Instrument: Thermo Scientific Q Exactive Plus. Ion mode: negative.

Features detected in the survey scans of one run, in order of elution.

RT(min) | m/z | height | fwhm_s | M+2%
12.95 | 185.950 | 1.9e5 | 22 | -
12.95 | 273.154 | 1.0e5 | 4 | -
12.96 | 383.329 | 8.4e5 | 3 | -
12.96 | 345.211 | 7.8e5 | 4 | -
12.96 | 805.462 | 4.9e5 | 4 | -
12.96 | 383.242 | 2.2e5 | 2 | -
12.96 | 400.271 | 1.7e5 | 5 | -
12.96 | 639.121 | 1.3e5 | 5 | -
12.97 | 309.208 | 3.8e5 | 3 | -
12.97 | 482.253 | 3.4e5 | 4 | -
12.97 | 419.280 | 1.2e5 | 5 | -
12.99 | 438.263 | 1.0e6 | 4 | -
12.99 | 641.464 | 2.7e5 | 6 | -
12.99 | 375.184 | 1.4e5 | 3 | -
12.99 | 540.363 | 1.0e5 | 5 | -
13.00 | 231.932 | 1.0e6 | 5 | -
13.00 | 427.262 | 9.9e5 | 5 | 30
13.00 | 511.304 | 9.1e5 | 4 | -
13.00 | 784.634 | 6.4e5 | 3 | -
13.00 | 491.211 | 4.8e5 | 3 | -
13.00 | 537.326 | 4.5e5 | 3 | -
13.00 | 578.218 | 4.0e5 | 4 | -
13.00 | 523.365 | 3.6e5 | 12 | -
13.00 | 89.509 | 3.3e5 | 3 | -
13.00 | 195.896 | 3.1e5 | 2 | -
13.00 | 497.349 | 2.9e5 | 4 | -
13.00 | 187.942 | 2.9e5 | 5 | -
13.00 | 493.318 | 2.7e5 | 6 | -
13.00 | 409.297 | 2.5e5 | 4 | -
13.00 | 883.555 | 2.5e5 | 5 | 35
13.00 | 571.115 | 2.4e5 | 6 | -
13.00 | 97.439 | 2.2e5 | 5 | -
13.00 | 673.144 | 2.2e5 | 4 | -
13.00 | 451.307 | 2.2e5 | 5 | -
13.00 | 436.994 | 2.1e5 | 4 | -
13.00 | 528.141 | 2.0e5 | 3 | -
13.00 | 455.211 | 1.9e5 | 3 | -
13.00 | 285.207 | 1.9e5 | 4 | -
13.00 | 430.263 | 1.9e5 | 2 | -
13.00 | 425.291 | 1.8e5 | 5 | -
